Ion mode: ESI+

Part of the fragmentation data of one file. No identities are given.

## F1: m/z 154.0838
strong (>30%): 55.935 69.936 109.959 114.972 128.951 131.987
medium (5-30%): 68.943 102.948 146.962 154.085

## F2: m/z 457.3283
strong (>30%): 457.328
medium (5-30%): 194.117 195.123
weak (<5%): 71.086 196.171

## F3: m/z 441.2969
strong (>30%): 441.297
medium (5-30%): 68.957 195.123
weak (<5%): 57.046 69.926 131.827 153.039 160.812 194.118 315.156 371.259

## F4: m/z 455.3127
strong (>30%): 194.118 195.122 455.311
medium (5-30%): 62.086 70.104 195.107
weak (<5%): 216.047

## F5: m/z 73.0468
strong (>30%): 55.055 73.047
medium (5-30%): 61.011 62.990 70.089 71.029
weak (<5%): 55.935 56.050 69.629 70.585

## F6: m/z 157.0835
strong (>30%): 102.091 157.083
medium (5-30%): 57.070

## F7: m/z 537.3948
strong (>30%): 537.395
medium (5-30%): 194.117 195.122 282.279
weak (<5%): 70.997 73.029 85.879 98.884 194.154 195.104 195.173 281.296 324.233

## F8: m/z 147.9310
strong (>30%): 106.905
medium (5-30%): 121.028 123.964
weak (<5%): 147.931

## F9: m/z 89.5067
strong (>30%): 87.004
medium (5-30%): 72.081 72.937 74.998 77.999 88.004

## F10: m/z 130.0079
strong (>30%): 78.997 97.008
medium (5-30%): 60.987 88.952 89.940 102.013 106.992 120.024

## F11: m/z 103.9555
strong (>30%): 62.929

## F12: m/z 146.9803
strong (>30%): 106.905 123.964
medium (5-30%): 64.927

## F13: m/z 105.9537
strong (>30%): 64.927

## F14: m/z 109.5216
strong (>30%): 69.975 71.890 83.049 85.007 100.887

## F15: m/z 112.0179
strong (>30%): 89.002 98.007
medium (5-30%): 69.892 69.897 69.920 70.077 70.104 71.886 71.929 71.940

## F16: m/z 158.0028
strong (>30%): 78.997 106.992 125.002
medium (5-30%): 63.002 97.007
weak (<5%): 55.935 114.971 128.951

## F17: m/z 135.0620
strong (>30%): 68.926
medium (5-30%): 57.031 59.046 79.054
weak (<5%): 55.043 59.076 91.054

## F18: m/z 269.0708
strong (>30%): 269.071
medium (5-30%): 135.017
weak (<5%): 56.926 71.959 100.067 118.939 157.044 192.084 195.912 195.996 260.902

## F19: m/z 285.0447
strong (>30%): 69.952 194.118 195.997 240.201
medium (5-30%): 154.166 159.033 193.989 194.941 195.913 213.923 215.165 222.190 226.028 228.044 268.195

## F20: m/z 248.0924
strong (>30%): 113.034 114.038
medium (5-30%): 194.118 195.087 195.912 195.996 213.923

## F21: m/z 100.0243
strong (>30%): 71.798 71.805

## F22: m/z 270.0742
strong (>30%): 270.074
medium (5-30%): 70.029 135.016 195.087 195.996
weak (<5%): 51.059 69.915 74.888 136.020 184.949 194.118 195.913

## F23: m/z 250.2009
strong (>30%): 98.984
medium (5-30%): 194.117 195.087 195.912 195.997

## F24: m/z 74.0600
strong (>30%): 74.060
medium (5-30%): 70.198
weak (<5%): 58.029 59.037 70.302

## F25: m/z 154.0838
strong (>30%): 55.935 111.038 114.971 116.966 128.951 131.987
medium (5-30%): 67.054 68.943 69.936 71.057 73.945 80.945 109.959 110.035 146.962
weak (<5%): 57.034 69.915 102.948

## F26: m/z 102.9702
strong (>30%): 70.271 84.960
medium (5-30%): 61.936 70.360
weak (<5%): 73.938

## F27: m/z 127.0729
strong (>30%): 80.945 116.966
medium (5-30%): 70.031 98.955 127.072

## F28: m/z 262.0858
strong (>30%): 127.992 146.003 176.013 193.989 194.024 195.014 195.912 195.997 213.923 226.894
medium (5-30%): 69.917 144.848 158.003 165.993 177.020 180.888 194.118 194.942 195.104 195.122 195.175 196.055 208.883

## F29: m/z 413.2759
strong (>30%): 85.029 195.913 207.143 213.923
medium (5-30%): 63.938 82.023 93.090 144.103 148.068 193.990 194.118 194.941 195.103 195.175 195.997

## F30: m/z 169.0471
strong (>30%): 116.966 144.961
medium (5-30%): 80.945 98.956 138.066

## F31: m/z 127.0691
strong (>30%): 99.074
medium (5-30%): 70.031 80.945 116.966 127.069

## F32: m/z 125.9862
strong (>30%): 69.801 71.353 84.959
medium (5-30%): 74.726 77.571 80.562 106.505 107.775 112.990

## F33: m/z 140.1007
strong (>30%): 80.945 93.067 94.073 116.965 116.973 122.068 140.100
medium (5-30%): 95.079 96.972 98.955 121.062 125.109
weak (<5%): 69.044 72.925

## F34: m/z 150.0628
strong (>30%): 122.068
medium (5-30%): 80.945 94.073 95.080 98.956 105.963 116.966 123.074 139.983 150.063
weak (<5%): 86.060

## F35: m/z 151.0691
strong (>30%): 123.074
medium (5-30%): 95.080 151.069
weak (<5%): 107.079 107.960 117.966

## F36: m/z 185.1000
strong (>30%): 140.101 169.080
medium (5-30%): 122.068 127.069 139.095 150.063 168.074
weak (<5%): 126.063 151.069

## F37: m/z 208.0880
strong (>30%): 85.028 195.996 196.058 208.087
medium (5-30%): 69.883 142.965 148.068 194.118 195.028 195.087 195.912 203.938

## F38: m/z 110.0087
strong (>30%): 69.983 70.980 84.011 87.993 88.990 102.022 106.004 107.001
medium (5-30%): 68.982 83.014 86.993 101.025 105.004
weak (<5%): 70.050 83.048

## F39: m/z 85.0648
strong (>30%): 85.065
medium (5-30%): 56.965
weak (<5%): 57.935 67.054 68.085 69.943 77.102

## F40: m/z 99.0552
strong (>30%): 69.844
medium (5-30%): 57.328 83.212 97.334

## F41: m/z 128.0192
strong (>30%): 84.081 88.952 97.007
medium (5-30%): 68.982 69.992 78.997 84.960 120.023

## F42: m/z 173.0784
strong (>30%): 173.078
medium (5-30%): 58.065 156.138
weak (<5%): 51.060

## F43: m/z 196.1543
strong (>30%): 196.154
medium (5-30%): 55.935 58.065 59.073 169.933 183.912
weak (<5%): 190.985 194.118

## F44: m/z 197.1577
strong (>30%): 58.065 59.073 122.008 132.935 169.067

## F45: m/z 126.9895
strong (>30%): 84.960
medium (5-30%): 85.963 86.964

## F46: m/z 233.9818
strong (>30%): 194.117 195.997
medium (5-30%): 57.070 167.001 179.107 195.087 195.911
weak (<5%): 193.990

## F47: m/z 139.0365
strong (>30%): 80.945 116.965
medium (5-30%): 69.937 98.955 98.984 115.969 116.973 121.028
weak (<5%): 111.968

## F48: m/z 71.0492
strong (>30%): 55.055 57.057 71.049

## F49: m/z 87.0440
strong (>30%): 70.065 87.044
weak (<5%): 71.049 82.877

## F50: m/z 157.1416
strong (>30%): 58.065 59.069 157.141
medium (5-30%): 84.052 106.992 125.002
weak (<5%): 83.049

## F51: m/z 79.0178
strong (>30%): 56.965 69.838 70.896
medium (5-30%): 63.736
